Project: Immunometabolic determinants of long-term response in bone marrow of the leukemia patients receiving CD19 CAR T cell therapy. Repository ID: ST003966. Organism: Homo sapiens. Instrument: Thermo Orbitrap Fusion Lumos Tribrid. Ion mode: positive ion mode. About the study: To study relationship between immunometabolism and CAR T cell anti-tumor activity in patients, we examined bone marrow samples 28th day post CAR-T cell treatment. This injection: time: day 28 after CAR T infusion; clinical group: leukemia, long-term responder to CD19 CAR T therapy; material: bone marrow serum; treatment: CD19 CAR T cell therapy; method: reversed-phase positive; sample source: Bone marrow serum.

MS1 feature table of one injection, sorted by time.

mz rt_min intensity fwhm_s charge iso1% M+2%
369.152 11.05 6.8e5 7 - - -
743.680 11.05 6.4e5 6 - - -
555.314 11.05 6.3e5 5 - - -
325.126 11.05 6.1e5 4 - - -
274.165 11.06 1.2e6 23 - - -
628.500 11.06 2.2e6 5 1 40 -
140.991 11.06 1.7e6 27 - - -
792.549 11.06 1.3e6 2 - - -
704.490 11.06 1.3e6 9 - - -
743.512 11.06 1.2e6 5 - - -
550.387 11.06 6.8e5 4 - - -
584.473 11.07 3.2e6 5 1 33 -
522.597 11.07 3.0e6 3 - - -
826.595 11.07 2.3e6 101 - - -
433.209 11.07 1.2e6 2 - - -
461.361 11.07 1.1e6 12 - - -
689.521 11.08 3.1e6 3 - - -
537.890 11.08 2.4e6 3 2 90 -
717.482 11.08 1.9e6 3 - - -
553.341 11.08 1.9e6 3 1 40 -
406.212 11.08 9.6e5 3 - - -
339.289 11.08 8.4e5 2 - - -
434.208 11.08 7.6e5 2 - - -
178.288 11.09 4.2e6 2 - - -
683.543 11.09 4.0e6 3 1 44 -
429.229 11.09 4.0e6 4 1 23 -
479.251 11.09 3.3e6 3 - - -
596.349 11.09 2.3e6 3 - - -
573.386 11.09 2.3e6 5 2 78 -
285.909 11.09 2.0e6 5 - - -
595.350 11.09 1.8e6 2 - - -
428.231 11.09 1.4e6 4 - - -
607.409 11.09 1.4e6 2 2 94 -
552.842 11.09 1.3e6 3 - - -
396.219 11.09 1.3e6 3 - - -
523.885 11.09 1.3e6 2 - - -
498.345 11.09 1.2e6 19 - - -
257.248 11.09 1.2e6 3 - - -
586.394 11.09 1.1e6 5 2 78 -
535.134 11.09 1.1e6 5 - - -
425.178 11.09 1.0e6 12 - - -
195.978 11.09 1.0e6 3 - - -
685.435 11.09 9.5e5 5 - - -
215.118 11.09 9.4e5 3 - - -
534.133 11.09 9.3e5 3 - - -
478.329 11.09 9.2e5 3 - - -
232.026 11.09 7.9e5 3 - - -
158.972 11.09 6.8e5 3 - - -
442.271 11.10 4.6e6 4 2 46 -
380.257 11.10 4.6e6 4 2 52 -
174.957 11.10 4.5e6 3 - - -
239.237 11.10 4.2e6 5 1 23 -
177.952 11.10 3.9e6 3 - - -
358.244 11.10 2.8e6 2 2 40 -
504.265 11.10 2.7e6 4 1 47 -
255.646 11.10 2.6e6 5 2 50 -
503.267 11.10 2.5e6 2 - - -
738.525 11.10 2.4e6 3 2 51 -
191.996 11.10 2.2e6 5 - - -
456.287 11.10 2.2e6 3 2 56 -
441.772 11.10 2.1e6 3 - - -
176.953 11.10 1.9e6 2 - - -
379.757 11.10 1.9e6 4 - - -
244.138 11.10 1.6e6 4 - - -
408.716 11.10 1.6e6 3 2 73 -
423.181 11.10 1.5e6 2 - - -
595.399 11.10 1.4e6 2 2 98 -
216.981 11.10 1.4e6 2 - - -
464.207 11.10 1.3e6 2 - - -
545.291 11.10 1.2e6 4 - - -
455.788 11.10 1.2e6 3 - - -
214.619 11.10 1.2e6 5 - - -
237.129 11.10 1.1e6 3 - - -
256.643 11.10 1.0e6 3 - - -
755.456 11.10 9.2e5 2 - - -
570.333 11.10 8.9e5 3 - - -
501.376 11.10 8.4e5 2 - - -
568.479 11.10 6.2e5 2 - - -
282.279 11.11 4.0e6 3 - - -
457.350 11.11 1.4e6 3 - - -
224.123 11.11 1.1e6 5 - - -
804.604 11.11 1.0e6 5 - - -
523.325 11.11 7.7e5 6 - - -
178.289 11.12 4.0e6 3 - - -
862.194 11.12 6.6e5 3 - - -
702.563 11.12 6.5e5 18 - - -
540.447 11.13 2.8e6 7 - - -
143.981 11.13 1.7e6 104 - - -
794.751 11.13 1.0e6 7 - - -
794.951 11.13 9.0e5 13 - - -
536.401 11.13 6.4e5 2 - - -
546.401 11.13 6.2e5 6 - - -
125.972 11.13 6.1e5 5 - - -
496.421 11.14 2.9e6 6 1 31 -
334.912 11.14 1.3e6 13 - - -
821.566 11.14 1.2e6 11 - - -
803.756 11.14 9.5e5 6 - - -
114.017 11.14 8.3e5 12 - - -
132.531 11.14 7.4e5 7 - - -
546.329 11.14 7.3e5 4 - - -
266.166 11.14 6.7e5 5 - - -
716.552 11.15 1.8e6 3 - - -
408.369 11.15 1.8e6 6 - - -
765.530 11.15 1.7e6 9 - - -
736.513 11.15 1.3e6 7 - - -
816.561 11.15 1.0e6 4 - - -
354.337 11.15 9.7e5 3 - - -
815.365 11.15 9.3e5 13 - - -
743.512 11.15 9.3e5 4 - - -
439.378 11.15 9.3e5 4 - - -
728.670 11.15 7.5e5 5 - - -
800.580 11.15 7.3e5 5 - - -
392.373 11.15 6.8e5 4 - - -
140.996 11.16 3.8e6 79 - - -
452.395 11.16 3.1e6 5 - - -
672.526 11.16 2.3e6 3 1 63 -
484.436 11.16 1.3e6 6 - - -
372.252 11.16 1.3e6 6 - - -
665.462 11.16 1.1e6 3 - - -
155.107 11.16 9.8e5 31 - - -
815.566 11.16 7.8e5 8 - - -
774.739 11.16 7.7e5 5 - - -
402.285 11.16 7.4e5 3 - - -
833.176 11.16 7.3e5 5 - - -
736.313 11.16 7.1e5 5 - - -
283.154 11.16 6.8e5 3 - - -
518.297 11.16 6.2e5 6 - - -
372.751 11.17 2.4e6 4 2 55 -
112.520 11.17 1.2e6 7 - - -
145.954 11.17 1.1e6 41 - - -
770.367 11.17 8.6e5 3 - - -
774.336 11.17 8.4e5 9 - - -
325.201 11.17 7.4e5 18 - - -
753.521 11.17 6.7e5 7 - - -
718.902 11.17 6.5e5 12 - - -
582.207 11.18 2.7e6 3 1 56 38
628.499 11.18 2.6e6 3 1 34 -
223.064 11.18 2.5e6 3 - - -
414.218 11.18 2.3e6 3 - - -
537.149 11.18 2.0e6 3 - - -
562.148 11.18 1.8e6 3 1 53 -
248.059 11.18 1.7e6 3 - - -
727.708 11.18 1.2e6 5 - - -
436.400 11.18 1.1e6 7 - - -
760.522 11.18 9.8e5 7 - - -
707.495 11.18 9.4e5 4 - - -
801.885 11.18 7.7e5 2 - - -
339.179 11.18 7.4e5 11 - - -
672.803 11.18 6.6e5 4 - - -
785.045 11.18 6.2e5 4 - - -
563.906 11.19 4.7e6 2 - - -
227.627 11.19 4.1e6 3 - - -
265.253 11.19 3.9e6 3 - - -
379.282 11.19 3.6e6 2 - - -
338.157 11.19 2.7e6 4 - - -
228.126 11.19 2.5e6 3 - - -
777.540 11.19 2.3e6 4 - - -
339.289 11.19 2.1e6 3 - - -
413.219 11.19 1.9e6 3 - - -
396.199 11.19 1.7e6 3 - - -
228.625 11.19 1.6e6 3 - - -
248.140 11.19 1.1e6 4 - - -
802.055 11.19 1.1e6 7 - - -
253.105 11.19 1.0e6 16 - - -
770.199 11.19 1.0e6 10 - - -
778.037 11.19 9.3e5 4 - - -
537.413 11.19 8.2e5 4 - - -
350.327 11.19 6.7e5 8 - - -
719.105 11.19 6.0e5 5 - - -
178.287 11.20 2.3e6 3 - - -
745.519 11.20 8.3e5 8 3 157 -
738.680 11.20 7.6e5 3 - - -
791.552 11.20 6.1e5 3 - - -
784.545 11.20 6.1e5 3 - - -
803.556 11.21 1.2e6 13 - - -
777.140 11.21 1.1e6 7 - - -
765.732 11.21 1.1e6 8 - - -
762.531 11.21 1.0e6 7 - - -
535.253 11.21 9.8e5 4 - - -
447.346 11.21 7.4e5 4 - - -
514.241 11.22 2.7e6 4 1 39 -
756.726 11.22 1.3e6 3 - - -
718.702 11.22 1.1e6 4 - - -
680.477 11.22 1.0e6 12 - - -
747.921 11.22 9.8e5 4 - - -
596.349 11.23 2.3e6 3 - - -
539.430 11.23 2.2e6 3 - - -
503.409 11.23 2.2e6 4 - - -
100.014 11.23 2.0e6 21 - - -
777.339 11.23 1.0e6 5 - - -
809.561 11.23 9.9e5 7 - - -
332.170 11.23 8.7e5 12 - - -
768.334 11.23 8.6e5 14 - - -
699.488 11.23 7.9e5 7 - - -
728.501 11.23 6.9e5 5 - - -
102.509 11.23 6.7e5 8 - - -
405.373 11.23 6.6e5 4 - - -
286.165 11.23 6.6e5 12 - - -
757.329 11.23 6.4e5 6 - - -
556.457 11.24 1.5e6 4 - - -
